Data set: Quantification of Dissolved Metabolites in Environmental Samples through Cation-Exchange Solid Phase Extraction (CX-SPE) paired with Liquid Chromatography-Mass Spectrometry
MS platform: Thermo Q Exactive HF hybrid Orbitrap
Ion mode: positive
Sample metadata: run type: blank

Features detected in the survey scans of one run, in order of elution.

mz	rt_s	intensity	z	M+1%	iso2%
354.051	458	3.1e4	-	-	-
466.991	458	2.7e4	-	-	-
120.056	458	2.6e4	-	-	-
453.190	458	2.6e4	-	-	-
145.986	458	2.6e4	-	-	-
297.160	458	2.5e4	-	-	-
164.093	458	2.3e4	-	-	-
280.121	458	2.1e4	-	-	-
89.035	458	2.1e4	-	-	-
103.956	458	2.0e4	-	-	-
100.040	458	2.0e4	-	-	-
371.327	458	2.0e4	-	-	-
149.060	458	1.6e4	-	-	-
134.096	458	1.6e4	-	-	-
120.066	459	8.0e4	-	-	-
136.994	459	5.5e4	-	-	-
496.119	459	2.8e4	-	-	-
170.118	459	2.6e4	-	-	-
148.097	459	2.5e4	-	-	-
312.041	459	2.4e4	-	-	-
97.992	459	2.4e4	-	-	-
62.471	459	2.1e4	-	-	-
198.112	459	1.7e4	-	-	-
66.035	460	5.9e4	-	-	-
90.916	460	3.9e4	-	-	-
120.081	460	2.5e4	-	-	-
143.118	460	2.5e4	-	-	-
108.081	460	2.2e4	-	-	-
135.044	460	1.8e4	-	-	-
179.991	461	2.8e4	-	-	-
475.297	461	2.3e4	-	-	-
158.118	461	2.0e4	-	-	-
497.118	461	2.0e4	-	-	-
304.248	461	1.7e4	-	-	-
141.102	461	1.7e4	-	-	-
549.071	462	8.0e4	-	-	-
97.065	462	2.7e4	-	-	-
217.107	462	2.5e4	-	-	-
138.055	462	1.8e4	-	-	-
331.202	462	1.6e4	-	-	-
650.979	463	4.0e4	-	-	-
548.073	463	3.8e4	-	-	-
98.985	463	3.6e4	-	-	-
652.977	463	3.0e4	-	-	-
275.277	463	2.6e4	-	-	-
284.197	463	2.3e4	-	-	-
285.181	463	2.3e4	-	-	-
227.183	463	2.1e4	-	-	-
89.060	463	1.9e4	-	-	-
289.176	463	1.8e4	-	-	-
121.076	463	1.7e4	-	-	-
158.096	463	1.7e4	-	-	-
152.071	463	1.6e4	-	-	-
226.108	464	2.9e4	-	-	-
239.148	464	2.9e4	-	-	-
366.210	464	2.8e4	-	-	-
137.071	464	2.2e4	-	-	-
169.097	464	2.2e4	-	-	-
247.166	464	2.1e4	-	-	-
195.113	464	2.0e4	-	-	-
659.286	464	1.5e4	-	-	-
113.060	465	2.2e4	-	-	-
243.150	465	2.1e4	-	-	-
126.077	466	4.1e4	-	-	-
123.081	466	2.7e4	-	-	-
164.107	466	1.9e4	-	-	-
314.179	466	1.4e4	-	-	-
124.100	467	6.3e4	-	-	-
290.072	467	3.0e4	-	-	-
121.029	467	2.4e4	-	-	-
156.991	467	2.1e4	-	-	-
171.084	467	1.5e4	-	-	-
423.027	468	3.7e4	-	-	-
179.118	468	1.6e4	-	-	-
105.034	468	1.5e4	-	-	-
115.123	468	1.4e4	-	-	-
229.121	469	3.5e4	-	-	-
167.922	469	3.2e4	-	-	-
353.207	469	2.7e4	-	-	-
314.886	469	2.3e4	-	-	-
100.051	469	2.0e4	-	-	-
212.324	469	1.7e4	-	-	-
218.211	469	1.7e4	-	-	-
274.994	469	1.7e4	-	-	-
312.144	469	1.7e4	-	-	-
155.082	469	1.5e4	-	-	-
179.093	469	1.5e4	-	-	-
121.040	469	1.4e4	-	-	-
312.888	470	7.9e4	-	-	-
310.890	470	7.3e4	-	-	-
508.792	470	5.8e4	-	-	-
506.793	470	5.7e4	-	-	-
605.744	470	5.4e4	-	-	-
315.845	470	4.3e4	-	-	-
317.843	470	3.8e4	-	-	-
511.749	470	3.7e4	-	-	-
603.746	470	3.3e4	-	-	-
126.077	470	3.3e4	-	-	-
119.942	470	3.1e4	-	-	-
607.741	470	3.0e4	-	-	-
510.789	470	2.8e4	-	-	-
717.881	470	2.7e4	-	-	-
504.795	470	2.5e4	-	-	-
308.892	470	2.3e4	-	-	-
719.879	470	2.3e4	-	-	-
610.699	470	2.1e4	-	-	-
540.535	470	1.8e4	-	-	-
427.982	470	1.5e4	-	-	-
132.056	470	1.3e4	-	-	-
425.025	471	9.2e4	-	-	-
427.023	471	4.4e4	-	-	-
513.747	471	3.5e4	-	-	-
429.980	471	3.3e4	-	-	-
121.940	471	2.8e4	-	-	-
128.071	471	1.9e4	-	-	-
64.016	472	9.3e4	-	-	-
208.133	472	3.6e4	-	-	-
229.122	472	3.3e4	-	-	-
165.924	472	2.9e4	-	-	-
156.102	472	1.9e4	-	-	-
340.348	472	1.4e4	-	-	-
141.034	473	6.0e4	-	-	-
198.037	473	3.4e4	-	-	-
244.118	473	2.5e4	-	-	-
142.869	473	2.3e4	-	-	-
251.985	473	1.3e4	-	-	-
524.216	474	4.4e4	-	-	-
328.160	474	4.2e4	-	-	-
200.035	474	2.9e4	-	-	-
249.124	474	2.4e4	-	-	-
198.185	474	2.3e4	-	-	-
256.264	474	2.0e4	-	-	-
421.048	474	2.0e4	-	-	-
341.087	474	1.6e4	-	-	-
439.891	475	4.6e4	-	-	-
140.871	475	2.2e4	-	-	-
294.134	475	1.5e4	-	-	-
170.027	476	2.4e4	-	-	-
161.096	476	1.8e4	-	-	-
289.176	476	1.7e4	-	-	-
172.097	476	1.5e4	-	-	-
220.169	476	1.4e4	-	-	-
547.073	477	7.4e4	1	44	-
133.064	477	3.6e4	-	-	-
135.067	477	2.7e4	-	-	-
227.183	477	2.7e4	-	-	-
137.082	477	2.6e4	-	-	-
437.893	477	2.5e4	-	-	-
441.889	477	2.2e4	-	-	-
245.150	477	2.2e4	-	-	-
148.112	477	2.1e4	-	-	-
285.181	477	1.9e4	-	-	-
144.081	477	1.9e4	-	-	-
442.527	477	1.8e4	-	-	-
353.957	477	1.8e4	-	-	-
170.093	477	1.5e4	-	-	-
181.109	477	1.5e4	-	-	-
536.165	477	1.3e4	-	-	-
112.062	478	7.1e4	-	-	-
120.056	478	4.2e4	-	-	-
650.979	478	3.2e4	-	-	-
155.054	478	2.6e4	-	-	-
239.149	478	2.4e4	-	-	-
100.051	478	2.4e4	-	-	-
137.071	478	2.2e4	-	-	-
208.170	478	2.0e4	-	-	-
86.097	478	2.0e4	-	-	-
214.180	478	1.4e4	-	-	-
549.071	479	9.0e4	-	-	-
126.078	479	4.6e4	-	-	-
312.041	479	2.4e4	-	-	-
227.150	479	2.0e4	-	-	-
154.050	479	2.0e4	-	-	-
140.107	479	1.8e4	-	-	-
212.324	479	1.7e4	-	-	-
180.113	479	1.6e4	-	-	-
497.119	480	2.9e4	-	-	-
101.108	480	2.1e4	-	-	-
134.097	480	1.8e4	-	-	-
371.229	480	1.6e4	-	-	-
341.104	480	1.5e4	-	-	-
176.092	481	2.5e4	-	-	-
313.143	481	2.3e4	-	-	-
370.982	481	1.8e4	-	-	-
420.121	482	5.9e4	-	-	-
315.301	482	2.5e4	-	-	-
151.032	482	1.8e4	-	-	-
136.021	482	5.0e4	-	-	-
140.143	482	1.8e4	-	-	-
147.092	482	1.3e4	-	-	-
126.086	483	2.4e4	-	-	-
120.081	483	2.1e4	-	-	-
375.937	483	1.8e4	-	-	-
226.211	483	1.7e4	-	-	-
136.076	483	1.7e4	-	-	-
132.056	483	1.7e4	-	-	-
318.300	483	1.6e4	-	-	-
680.995	483	1.5e4	-	-	-
243.150	483	1.4e4	-	-	-
106.053	484	5.8e4	-	-	-
382.201	484	2.2e4	-	-	-
128.071	484	1.9e4	-	-	-
397.398	484	1.4e4	-	-	-
202.180	484	1.3e4	-	-	-
122.060	485	2.1e4	-	-	-
156.102	485	2.0e4	-	-	-
98.097	485	1.9e4	-	-	-
475.297	485	1.6e4	-	-	-
82.053	485	1.4e4	-	-	-
229.199	486	2.5e4	-	-	-
181.097	486	2.0e4	-	-	-
284.197	486	1.8e4	-	-	-
462.143	486	1.7e4	-	-	-
304.248	486	1.7e4	-	-	-
181.109	486	1.4e4	-	-	-
153.102	487	2.4e4	-	-	-
159.030	487	2.0e4	-	-	-
106.065	487	1.9e4	-	-	-
372.961	487	1.8e4	-	-	-
421.049	487	1.8e4	-	-	-
185.129	487	1.6e4	-	-	-
153.066	487	1.4e4	-	-	-
353.936	488	8.3e4	-	-	-
236.128	488	6.4e4	-	-	-
615.261	488	4.9e4	-	-	-
657.254	488	2.6e4	-	-	-
227.146	488	2.0e4	-	-	-
190.097	488	1.6e4	-	-	-
155.082	489	1.6e4	-	-	-
179.093	489	1.4e4	-	-	-
91.042	490	2.3e4	-	-	-
149.060	490	2.1e4	-	-	-
335.158	490	1.9e4	-	-	-
251.985	490	1.9e4	-	-	-
85.051	490	1.6e4	-	-	-
103.956	490	1.5e4	-	-	-
172.110	490	1.4e4	-	-	-
430.021	491	2.0e4	-	-	-
144.927	491	1.9e4	-	-	-
68.462	491	1.4e4	-	-	-
145.985	492	2.5e4	-	-	-
316.188	492	2.4e4	-	-	-
124.040	492	2.0e4	-	-	-
371.229	492	1.6e4	-	-	-
177.113	492	1.6e4	-	-	-
89.060	492	1.6e4	-	-	-
422.203	492	1.5e4	-	-	-
523.231	492	1.5e4	-	-	-
243.134	492	1.5e4	-	-	-
346.982	492	1.4e4	-	-	-
67.030	494	2.2e4	-	-	-
179.118	494	2.0e4	-	-	-
195.113	494	1.7e4	-	-	-
268.155	495	1.9e4	-	-	-
274.994	495	1.8e4	-	-	-
77.039	495	1.8e4	-	-	-
275.091	495	1.6e4	-	-	-
250.178	495	1.4e4	-	-	-
275.104	496	1.8e4	-	-	-
153.066	496	1.6e4	-	-	-
86.097	496	1.5e4	-	-	-
181.033	497	2.9e4	-	-	-
397.974	497	2.9e4	-	-	-
88.022	497	1.6e4	-	-	-
410.374	497	1.6e4	-	-	-
126.137	498	4.3e4	-	-	-
590.063	498	2.5e4	-	-	-
336.180	498	2.2e4	-	-	-
217.107	498	1.7e4	-	-	-
218.211	498	1.7e4	-	-	-
80.132	499	2.6e4	-	-	-
232.061	499	2.3e4	-	-	-
245.150	499	2.2e4	-	-	-
512.504	499	2.2e4	-	-	-
226.211	499	2.1e4	-	-	-
680.995	499	2.0e4	-	-	-
311.945	499	1.9e4	-	-	-
280.121	499	1.7e4	-	-	-
452.321	499	1.7e4	-	-	-
157.170	499	4.7e4	-	-	-
340.123	499	3.5e4	-	-	-
448.165	499	2.3e4	-	-	-
579.277	499	2.0e4	-	-	-
375.937	499	1.9e4	-	-	-
229.072	499	1.7e4	-	-	-
297.960	499	1.5e4	-	-	-
222.149	499	1.2e4	-	-	-
106.053	500	5.3e4	-	-	-
252.138	500	3.2e4	-	-	-
714.211	500	1.9e4	-	-	-
141.102	500	1.7e4	-	-	-
153.102	500	1.7e4	-	-	-
121.076	500	1.6e4	-	-	-
317.171	503	2.0e4	-	-	-
208.170	503	1.8e4	-	-	-
111.081	503	1.3e4	-	-	-
179.035	504	5.6e4	-	-	-
170.100	504	2.0e4	-	-	-
580.687	504	1.8e4	-	-	-
92.071	504	1.7e4	-	-	-
88.022	504	1.6e4	-	-	-
366.211	504	1.5e4	-	-	-
196.080	504	1.3e4	-	-	-
126.086	505	1.6e4	-	-	-
304.248	505	1.4e4	-	-	-
456.027	506	9.2e4	-	-	-
475.143	506	3.4e4	-	-	-
152.071	506	2.0e4	-	-	-
226.108	506	1.8e4	-	-	-
89.035	506	1.7e4	-	-	-
128.071	506	1.7e4	-	-	-
184.108	506	1.6e4	-	-	-
140.071	506	1.5e4	-	-	-
68.462	506	1.5e4	-	-	-
106.053	507	6.5e4	-	-	-
680.481	507	1.6e4	-	-	-
136.021	508	4.6e4	-	-	-
550.709	508	3.8e4	-	-	-
115.050	508	2.2e4	-	-	-
545.999	508	2.1e4	-	-	-
411.260	508	2.0e4	-	-	-
245.194	508	1.7e4	-	-	-
212.324	508	1.6e4	-	-	-
164.107	508	1.5e4	-	-	-
82.053	508	1.5e4	-	-	-
656.253	509	7.5e4	1	29	-
237.076	509	2.3e4	-	-	-
257.968	509	2.1e4	-	-	-
297.160	509	2.0e4	-	-	-
274.994	509	1.9e4	-	-	-
421.049	509	1.9e4	-	-	-
536.165	509	1.7e4	-	-	-
289.176	509	1.5e4	-	-	-
195.113	509	1.5e4	-	-	-
496.221	509	1.5e4	-	-	-
118.089	509	1.5e4	-	-	-
225.124	509	1.4e4	-	-	-
399.972	509	1.3e4	-	-	-
138.055	510	2.4e4	-	-	-
461.139	511	7.7e4	1	22	-
135.044	511	3.9e4	-	-	-
474.646	511	3.0e4	-	-	-
275.091	511	2.1e4	-	-	-
240.123	511	2.0e4	-	-	-
427.155	511	1.9e4	-	-	-
467.147	512	3.8e4	-	-	-
385.197	512	2.8e4	-	-	-
579.688	512	2.8e4	-	-	-
218.936	512	2.3e4	-	-	-
159.031	512	2.0e4	-	-	-
101.108	512	1.7e4	-	-	-
149.060	512	1.6e4	-	-	-
445.667	513	4.6e4	-	-	-
311.945	513	2.1e4	-	-	-
372.961	514	1.8e4	-	-	-
89.060	514	1.7e4	-	-	-
578.275	515	7.1e4	-	-	-
164.007	515	6.4e4	-	-	-
458.025	515	4.4e4	-	-	-
370.962	515	3.8e4	-	-	-
133.064	515	3.5e4	-	-	-
216.066	515	3.4e4	-	-	-
251.223	515	3.0e4	-	-	-
108.081	515	2.0e4	-	-	-
125.038	515	1.9e4	-	-	-
233.968	515	1.8e4	-	-	-
335.158	515	1.8e4	-	-	-
452.321	515	1.8e4	-	-	-
391.190	515	1.6e4	-	-	-
227.139	516	3.7e4	-	-	-
229.072	516	2.4e4	-	-	-
375.937	516	1.9e4	-	-	-
313.144	516	1.7e4	-	-	-
382.201	517	2.1e4	-	-	-
109.102	517	1.8e4	-	-	-
182.081	518	2.3e4	-	-	-
185.129	518	1.4e4	-	-	-
369.101	519	2.8e4	-	-	-
119.049	519	2.4e4	-	-	-
165.055	519	1.9e4	-	-	-
304.248	519	1.8e4	-	-	-
148.112	519	1.8e4	-	-	-
134.118	519	1.6e4	-	-	-
474.145	520	6.6e4	-	-	-
227.175	520	2.2e4	-	-	-
314.018	520	2.1e4	-	-	-
179.118	520	1.5e4	-	-	-
540.535	520	1.5e4	-	-	-
104.107	520	1.5e4	-	-	-
466.991	521	3.1e4	-	-	-
336.180	521	2.0e4	-	-	-
150.112	521	1.9e4	-	-	-
411.261	521	1.8e4	-	-	-
464.993	522	4.3e4	-	-	-
284.134	522	3.9e4	-	-	-
136.076	522	1.9e4	-	-	-
154.050	523	2.6e4	-	-	-
180.102	523	2.2e4	-	-	-
532.103	523	2.0e4	-	-	-
131.126	523	1.6e4	-	-	-
